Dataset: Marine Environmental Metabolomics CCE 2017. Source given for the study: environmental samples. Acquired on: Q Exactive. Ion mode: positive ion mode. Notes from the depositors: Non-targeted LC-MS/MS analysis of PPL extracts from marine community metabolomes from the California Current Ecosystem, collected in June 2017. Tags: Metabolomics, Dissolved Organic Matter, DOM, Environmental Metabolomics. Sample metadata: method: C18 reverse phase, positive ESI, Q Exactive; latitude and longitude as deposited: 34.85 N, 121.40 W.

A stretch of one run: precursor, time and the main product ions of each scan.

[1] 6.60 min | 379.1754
major [25-100%]: 379.1746, 361.1653, 315.1584, 333.1697, 273.1484, 301.1429, 255.1384, 319.1546, 283.1325
moderate [5-25%]: 269.1531

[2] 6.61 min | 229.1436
major [25-100%]: 119.0856, 211.1329, 123.0805, 137.0962, 151.0755, 109.1013, 179.1068, 105.0700, 229.1426, 133.1012

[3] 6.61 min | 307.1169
major [25-100%]: 217.0499, 289.1069
moderate [5-25%]: 307.1169
minor [0-5%]: 289.1416

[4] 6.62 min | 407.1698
major [25-100%]: 407.1688
moderate [5-25%]: 389.1560, 283.1324, 343.1543, 315.1591, 329.1380, 311.1273, 389.2058, 297.1479, 361.1646

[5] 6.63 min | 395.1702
major [25-100%]: 395.1706, 377.1596, 317.1385, 271.1331, 331.1541, 194.1154, 363.1449, 289.1436, 359.1469, 229.1221

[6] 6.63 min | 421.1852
major [25-100%]: 421.1871, 403.1776, 357.1693
moderate [5-25%]: 385.1624, 297.1479, 269.1531, 311.1640, 325.1438, 343.1548, 389.1641

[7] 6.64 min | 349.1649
major [25-100%]: 349.1642, 331.1540, 303.1588, 285.1485, 243.1375, 257.1534, 313.1428, 271.1330, 289.1434, 229.1225

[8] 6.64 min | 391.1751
major [25-100%]: 149.0236, 391.1747
moderate [5-25%]: 373.1653, 327.1594, 283.1690, 313.1433, 345.1700, 285.1487, 331.1545, 267.1381

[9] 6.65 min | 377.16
major [25-100%]: 177.0885, 207.0992, 163.0729
moderate [5-25%]: 377.1589, 283.1512, 269.1350, 239.1251, 359.1489
minor [0-5%]: 313.1429, 331.1544

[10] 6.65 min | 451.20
major [25-100%]: 451.2005, 433.1874, 327.1595, 355.1546, 369.1702, 387.1805, 373.1659, 419.1777, 447.3452, 309.1491

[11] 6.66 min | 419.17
major [25-100%]: 419.1694
moderate [5-25%]: 401.1540, 313.1438, 387.1414, 355.1535, 267.1386, 341.1396, 373.1631, 309.1489, 401.2037

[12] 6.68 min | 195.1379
major [25-100%]: 137.0962, 121.1012, 153.0911, 195.1379, 177.1275
moderate [5-25%]: 149.1326, 111.0805, 119.0856, 107.0856, 135.1169

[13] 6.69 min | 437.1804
major [25-100%]: 437.1820
moderate [5-25%]: 419.1671, 405.1552, 373.1640, 359.1492, 355.1916, 253.1230, 271.1328, 341.1396, 401.1533

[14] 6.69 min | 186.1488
major [25-100%]: 81.0701, 123.1169, 85.0649, 133.1013
moderate [5-25%]: 151.1119, 109.1012, 169.1225, 91.0543, 107.0856, 186.1488

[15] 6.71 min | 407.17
major [25-100%]: 407.1688
moderate [5-25%]: 389.1546, 329.1387, 343.1548, 375.1436, 283.1331, 311.1276, 315.1589, 255.1379, 371.1880

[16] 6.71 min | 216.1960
major [25-100%]: 163.1483, 181.1588, 83.0857, 97.1012, 107.0856, 81.0701, 121.1012
moderate [5-25%]: 198.1853, 95.0856, 111.0805

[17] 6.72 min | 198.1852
major [25-100%]: 163.1483, 198.1854, 83.0857, 181.1589, 97.1013, 107.0855, 81.0701, 121.1015, 95.0855, 114.0914

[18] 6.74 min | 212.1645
major [25-100%]: 149.1327, 81.0701, 93.0700, 159.1170, 135.1169, 95.0856, 107.0856, 177.1275, 195.1381, 79.0544

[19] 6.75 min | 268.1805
major [25-100%]: 268.1808
moderate [5-25%]: 122.0965, 130.0652, 147.0917
minor [0-5%]: 251.1538, 120.0809, 132.0683, 148.0754, 107.0729, 94.0652

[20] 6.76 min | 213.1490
major [25-100%]: 137.0962, 121.1012, 195.1381, 177.1275, 149.1326, 109.1013
moderate [5-25%]: 119.0856, 111.0805, 213.1460, 107.0856

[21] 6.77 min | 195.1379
major [25-100%]: 137.0962, 121.1012, 195.1380, 177.1275
moderate [5-25%]: 149.1326, 119.0856, 107.0856, 93.0700, 135.1169, 111.0805

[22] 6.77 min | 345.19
major [25-100%]: 177.0885, 163.0729, 207.0992
moderate [5-25%]: 327.1595, 239.1247
minor [0-5%]: 299.1637, 253.1409, 285.1477, 281.1527, 269.1358

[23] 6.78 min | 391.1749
major [25-100%]: 149.0235, 391.1746
moderate [5-25%]: 373.1648, 345.1696, 313.1428, 327.1589, 225.1277, 285.1487, 267.1386, 167.0341

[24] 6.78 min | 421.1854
major [25-100%]: 421.1854, 403.1756, 357.1704, 343.1549, 325.1435
moderate [5-25%]: 375.1817, 297.1478, 389.1617, 209.1327, 213.1272

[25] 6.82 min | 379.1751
major [25-100%]: 379.1750, 361.1649, 315.1587, 333.1697, 301.1436, 343.1541, 319.1548, 255.1378, 287.1639, 171.1166

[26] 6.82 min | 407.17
major [25-100%]: 407.1692, 389.1554
moderate [5-25%]: 343.1541, 283.1330, 255.1386, 329.1381, 347.1488, 361.1652, 241.1230, 375.1435

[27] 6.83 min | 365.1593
major [25-100%]: 365.1585, 215.1281, 347.1490, 319.1539, 241.1224, 329.1748, 301.1430, 347.1866, 287.1276, 269.1179

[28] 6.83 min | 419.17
major [25-100%]: 419.1678
moderate [5-25%]: 383.1890, 401.1505, 401.2048, 341.1383, 355.1910, 163.0732, 327.1593, 211.1120, 267.1380

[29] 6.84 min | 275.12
major [25-100%]: 275.1159, 247.1216, 207.0906, 189.0798, 149.0486
moderate [5-25%]: 229.1234, 265.1321, 167.0593, 131.0379, 147.0326

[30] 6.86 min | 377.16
major [25-100%]: 177.0885, 207.0992, 163.0729
moderate [5-25%]: 283.1512, 377.1589, 269.1352, 239.1252
minor [0-5%]: 253.1415, 359.1446, 359.1902

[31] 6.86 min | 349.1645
major [25-100%]: 349.1648, 331.1540, 285.1481, 303.1592, 257.1535, 313.1430, 271.1327, 229.1227, 243.1374
moderate [5-25%]: 225.1283

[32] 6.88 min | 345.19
major [25-100%]: 177.0885, 163.0729, 207.0991
moderate [5-25%]: 239.1250
minor [0-5%]: 327.1586, 299.1641, 253.1404

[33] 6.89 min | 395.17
major [25-100%]: 395.1697, 317.1383, 271.1329, 377.1581, 299.1277, 363.1439, 349.1645, 229.1229, 331.1544, 243.1385

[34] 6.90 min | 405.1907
major [25-100%]: 405.1918, 387.1828, 341.1753
moderate [5-25%]: 359.1857, 327.1594, 253.1226, 281.1531, 369.1707, 299.1307, 299.1597

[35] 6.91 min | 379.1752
major [25-100%]: 379.1749, 361.1650, 315.1588, 301.1426, 333.1697, 241.1230, 255.1380
moderate [5-25%]: 319.1539, 177.0897, 273.1491

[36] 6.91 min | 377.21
major [25-100%]: 177.0885, 207.0992, 163.0729
moderate [5-25%]: 283.1513, 269.1350, 239.1252
minor [0-5%]: 253.1411, 359.1490, 331.1540, 359.1861

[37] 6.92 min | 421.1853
major [25-100%]: 421.1845
moderate [5-25%]: 403.1741, 357.1709, 343.1538, 297.1475, 325.1433, 315.1587, 389.1607, 283.1333, 385.1620

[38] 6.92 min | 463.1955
major [25-100%]: 445.1825, 297.1476, 447.3460, 385.1642, 135.0805, 325.1440, 145.1013, 157.1011, 367.1548, 109.0647

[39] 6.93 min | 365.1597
major [25-100%]: 365.1585, 347.1488, 319.1539, 301.1433, 287.1278, 259.1331, 347.1861, 301.1798, 157.1012, 199.1120

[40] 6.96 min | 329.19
major [25-100%]: 329.1938, 193.1198, 191.1041, 223.1306, 221.1149
moderate [5-25%]: 177.0886, 253.1406
minor [0-5%]: 285.1663, 96.0556, 180.0880

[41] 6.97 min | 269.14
major [25-100%]: 177.0886, 163.0729
moderate [5-25%]: 207.0991, 269.1363
minor [0-5%]: 123.0804, 149.0965, 107.0857, 109.0650, 121.1014, 191.1070

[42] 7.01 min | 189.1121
major [25-100%]: 143.0704, 111.0805
moderate [5-25%]: 129.0911, 97.0649, 175.0966, 79.0545, 157.0861, 125.0598, 97.1012
minor [0-5%]: 87.0805

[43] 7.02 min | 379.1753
major [25-100%]: 379.1743, 315.1583, 361.1647, 301.1434, 273.1484, 255.1382, 343.1543, 241.1228, 333.1691
moderate [5-25%]: 347.1483

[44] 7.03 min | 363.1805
major [25-100%]: 363.1803, 345.1701, 299.1640, 317.1749, 327.1594, 271.1690, 257.1541
moderate [5-25%]: 243.1389, 303.1585, 317.1381

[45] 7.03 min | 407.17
major [25-100%]: 407.1674
moderate [5-25%]: 389.1531, 389.2039, 361.1639, 343.1911, 329.1377, 375.1404, 301.1424, 255.1391, 283.1325

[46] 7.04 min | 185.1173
major [25-100%]: 97.1013, 125.0962, 107.0856, 83.0857
moderate [5-25%]: 79.0545, 81.0701, 93.0700, 135.0805, 84.9598
minor [0-5%]: 111.0805

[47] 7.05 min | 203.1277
major [25-100%]: 125.0962, 97.1013, 107.0856, 203.1286
moderate [5-25%]: 83.0857, 135.0805, 153.0911, 139.0517, 148.0571, 79.0544

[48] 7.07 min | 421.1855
major [25-100%]: 421.1843
moderate [5-25%]: 403.1728, 343.1538, 297.1481, 389.1599, 385.1635, 325.1439, 375.1824, 269.1534, 357.1700

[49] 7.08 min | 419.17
major [25-100%]: 419.1664
moderate [5-25%]: 401.1496, 401.1956, 387.1421, 355.1902, 267.1372, 359.1471, 253.1228, 281.1523, 341.1745

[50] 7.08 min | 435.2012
major [25-100%]: 435.2058, 417.1963, 371.1871, 357.1702, 339.1597, 353.1753, 399.1781, 163.0745, 403.1306
moderate [5-25%]: 107.0856

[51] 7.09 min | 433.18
major [25-100%]: 415.1680, 401.1579, 369.1697, 415.2151, 295.1318, 107.0857, 355.1552, 253.1225, 341.1752, 281.1535

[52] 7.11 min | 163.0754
major [25-100%]: 105.0336, 163.0755, 145.0649
moderate [5-25%]: 117.0699
minor [0-5%]: 95.0492, 115.0543

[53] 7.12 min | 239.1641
major [25-100%]: 123.0805, 105.0335, 163.0755
moderate [5-25%]: 121.1012, 101.0598, 163.1118, 181.1224, 139.1117
minor [0-5%]: 195.0805, 221.1537

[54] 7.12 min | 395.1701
major [25-100%]: 395.1696, 317.1383, 377.1555, 257.1170, 271.1327, 215.1073, 275.1276, 285.1483, 243.1382, 171.1173

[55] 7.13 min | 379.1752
major [25-100%]: 379.1743, 361.1648, 301.1432, 315.1588, 283.1321, 273.1484, 333.1697, 319.1547, 255.1376, 259.1332

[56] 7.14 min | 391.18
major [25-100%]: 177.0885, 207.0991
moderate [5-25%]: 283.1510, 149.0235
minor [0-5%]: 253.1412, 373.1618, 301.1611

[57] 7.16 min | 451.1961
major [25-100%]: 373.1656, 433.1866, 215.1069, 447.3477, 171.1172, 109.0647, 107.0858, 391.1756, 337.1424, 199.1120

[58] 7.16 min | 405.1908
major [25-100%]: 405.1905, 387.1827, 341.1755
moderate [5-25%]: 327.1587, 281.1527, 369.1702, 359.1862, 373.1224, 387.1347, 227.1065

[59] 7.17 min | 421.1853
major [25-100%]: 421.1898
moderate [5-25%]: 403.1744, 343.1565, 389.1587, 315.1580, 241.1231, 357.1661, 283.1323, 297.1472, 325.1441

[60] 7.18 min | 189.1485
major [25-100%]: 97.1013, 125.0962, 83.0857
moderate [5-25%]: 107.0856, 79.0544, 81.0701, 105.0335, 143.1068
minor [0-5%]: 143.0704, 111.0805

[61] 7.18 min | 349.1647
major [25-100%]: 349.1631, 331.1537, 303.1589, 285.1487, 271.1324, 243.1383
moderate [5-25%]: 257.1539, 289.1434, 225.1281, 331.1906

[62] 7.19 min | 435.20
major [25-100%]: 435.2055, 417.1955, 353.1769, 357.1699, 311.1636
moderate [5-25%]: 399.1805, 403.1381, 283.1328, 371.1859, 157.1017

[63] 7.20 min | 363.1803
major [25-100%]: 363.1819, 345.1703, 299.1641, 285.1482, 317.1747, 257.1536
moderate [5-25%]: 271.1690, 303.1589, 327.1586, 229.1221

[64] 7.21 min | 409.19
major [25-100%]: 409.1935, 391.1739, 313.1435, 373.1644, 377.1606, 331.1548, 345.1738, 359.1484, 363.1825, 271.1327

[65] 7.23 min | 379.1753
major [25-100%]: 379.1747, 361.1651, 301.1429, 315.1590, 255.1376, 333.1702, 319.1547
moderate [5-25%]: 347.1486, 283.1334, 241.1227

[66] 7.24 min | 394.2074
major [25-100%]: 217.1075, 111.0442
moderate [5-25%]: 129.0547, 359.1711, 143.0705, 115.0755, 161.0811, 185.0809, 83.0494
minor [0-5%]: 97.0649

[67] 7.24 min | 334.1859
major [25-100%]: 157.0862
moderate [5-25%]: 125.0598, 115.0755, 97.0649, 81.0701
minor [0-5%]: 79.0544, 83.0495

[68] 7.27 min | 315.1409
major [25-100%]: 183.0629, 215.0893
moderate [5-25%]: 315.1412
minor [0-5%]: 101.0598

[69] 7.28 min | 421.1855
major [25-100%]: 421.1849
moderate [5-25%]: 343.1540, 297.1482, 389.1584, 315.1576, 325.1436, 403.1750, 361.1650, 109.0652, 283.1328

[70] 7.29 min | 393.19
major [25-100%]: 393.1906, 375.1808, 315.1587, 269.1540, 329.1746, 287.1642, 297.1483, 255.1393, 347.1866, 177.0898

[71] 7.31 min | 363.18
major [25-100%]: 363.1797, 345.1704, 299.1641, 317.1747, 257.1541, 285.1484, 271.1693, 327.1585
moderate [5-25%]: 303.1584, 197.1336

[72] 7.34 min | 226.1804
major [25-100%]: 226.1806, 180.1749, 163.1484
moderate [5-25%]: 81.0701, 83.0857, 95.0856, 121.1013, 107.0856, 97.1013, 181.1590

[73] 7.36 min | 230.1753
major [25-100%]: 198.1488, 135.1168
moderate [5-25%]: 153.1274, 152.1434, 107.0855, 163.1118, 97.0648, 180.1383, 170.1539, 93.0699

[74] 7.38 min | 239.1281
major [25-100%]: 105.0337, 163.0757
moderate [5-25%]: 198.0401
minor [0-5%]: 239.1263, 95.0493, 179.1068, 107.0855, 123.0808, 221.1540, 161.0965

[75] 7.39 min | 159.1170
major [25-100%]: 131.0857, 159.1171, 117.0700
moderate [5-25%]: 91.0543, 119.0857
minor [0-5%]: 105.0701, 144.0937, 115.0543, 129.0701

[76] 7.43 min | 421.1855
major [25-100%]: 421.1875
moderate [5-25%]: 343.1569, 283.1337, 389.1584, 403.1711, 325.1450, 297.1506, 361.1662, 315.1610, 357.1724

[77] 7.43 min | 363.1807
major [25-100%]: 363.1796, 345.1702, 299.1642, 317.1748, 285.1484, 303.1596, 327.1588
moderate [5-25%]: 257.1544, 157.1016, 197.1320

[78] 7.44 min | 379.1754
major [25-100%]: 379.1743, 361.1646, 315.1589, 255.1384, 333.1699, 301.1430, 347.1490, 319.1543, 269.1537, 287.1642

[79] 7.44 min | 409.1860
major [25-100%]: 409.1852, 391.1744, 345.1714, 271.1325, 331.1540, 313.1437
moderate [5-25%]: 363.1798, 157.1016, 257.1541, 285.1485

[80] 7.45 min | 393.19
major [25-100%]: 393.1913, 375.1807, 329.1752, 315.1597, 269.1543, 297.1487, 361.1656, 343.1546, 171.1169, 241.1230

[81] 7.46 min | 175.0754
major [25-100%]: 131.0856, 91.0543
moderate [5-25%]: 157.0649, 129.0699, 175.0754, 147.0805, 140.0594
minor [0-5%]: 131.0543, 116.0621, 109.1013

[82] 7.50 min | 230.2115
major [25-100%]: 177.1639, 195.1744, 121.1012, 97.1012, 95.0856, 83.0857, 135.1169, 81.0701, 212.2010, 107.0856

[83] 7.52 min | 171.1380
major [25-100%]: 139.1118, 121.1013, 97.1013, 81.0701, 93.0700, 111.1169, 95.0856, 97.0649
moderate [5-25%]: 79.0545, 83.0493

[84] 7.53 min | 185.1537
major [25-100%]: 109.1013, 185.1538, 149.1327, 107.0856, 93.0700, 81.0701, 85.0650
moderate [5-25%]: 121.1012, 123.1169, 83.0857

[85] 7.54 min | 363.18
major [25-100%]: 363.1796, 345.1703, 299.1643
moderate [5-25%]: 317.1748, 285.1486, 257.1530, 257.1178, 271.1688, 327.1585, 215.1077

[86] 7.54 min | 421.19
major [25-100%]: 421.1895
moderate [5-25%]: 403.1691, 283.1326, 343.1547, 297.1483, 325.1437, 403.2141, 357.1698, 157.1014, 315.1593

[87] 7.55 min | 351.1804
major [25-100%]: 351.1793, 333.1698, 287.1639, 273.1488, 305.1747, 315.1584
moderate [5-25%]: 213.1273, 217.1223, 291.1588, 259.1697

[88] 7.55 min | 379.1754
major [25-100%]: 379.1732, 265.0813, 361.1642, 301.1434, 115.0755, 333.1704
moderate [5-25%]: 255.1374, 319.1548, 273.1485, 213.1266

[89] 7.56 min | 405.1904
major [25-100%]: 405.1892, 277.2160
moderate [5-25%]: 341.1748, 81.0700, 387.1776, 95.0855, 295.2273, 373.1241, 373.1651, 309.1483

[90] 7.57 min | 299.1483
major [25-100%]: 85.0649, 299.1491, 113.0597, 131.0704, 95.0492
moderate [5-25%]: 187.0968, 267.1224, 281.1394, 169.0860, 109.0650

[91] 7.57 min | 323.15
major [25-100%]: 323.1470
moderate [5-25%]: 305.1373, 111.0440, 217.1222, 305.1744, 109.0649, 245.1173, 259.1333, 263.1266, 203.1073

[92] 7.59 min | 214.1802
major [25-100%]: 214.1802, 81.0701, 147.1169
moderate [5-25%]: 182.1541, 119.0856, 95.0855, 105.0699, 197.1537, 165.1275, 91.0543

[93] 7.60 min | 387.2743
major [25-100%]: 277.2161, 113.0962, 121.1013, 95.0857, 295.2278, 93.0699, 81.0701, 139.1120, 85.1014, 147.1172

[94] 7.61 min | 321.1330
major [25-100%]: 217.0499, 289.1068
moderate [5-25%]: 321.1323
minor [0-5%]: 303.1583, 275.1635, 257.1539, 243.1382, 261.1479, 215.1436, 285.1479

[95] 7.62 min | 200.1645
major [25-100%]: 81.0700, 95.0856, 147.1169, 85.0649, 165.1275
moderate [5-25%]: 183.1381, 123.1168, 105.0699, 119.0856, 121.1012

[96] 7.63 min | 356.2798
major [25-100%]: 356.2801
moderate [5-25%]: 123.1169, 140.1435, 81.0701, 84.0809
minor [0-5%]: 217.1433, 95.0855, 129.0545, 101.0597, 139.1118

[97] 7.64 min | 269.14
major [25-100%]: 269.1361
moderate [5-25%]: 233.1537, 123.0806, 251.1637, 121.1015, 209.1167, 149.0967, 191.1064, 135.0805, 85.0649

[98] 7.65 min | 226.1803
major [25-100%]: 173.1327, 81.0701, 95.0856, 107.0856, 131.0857, 93.0700, 226.1807, 163.1483, 121.1013, 209.1541

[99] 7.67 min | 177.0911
major [25-100%]: 117.0700, 145.0649, 177.0912
moderate [5-25%]: 159.0807, 105.0336, 131.0857, 91.0543, 135.0806, 85.0286
minor [0-5%]: 115.0544

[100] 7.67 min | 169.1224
major [25-100%]: 95.0856
moderate [5-25%]: 123.1169, 81.0701, 93.0700
minor [0-5%]: 169.1225, 151.1119, 109.1013, 133.1013
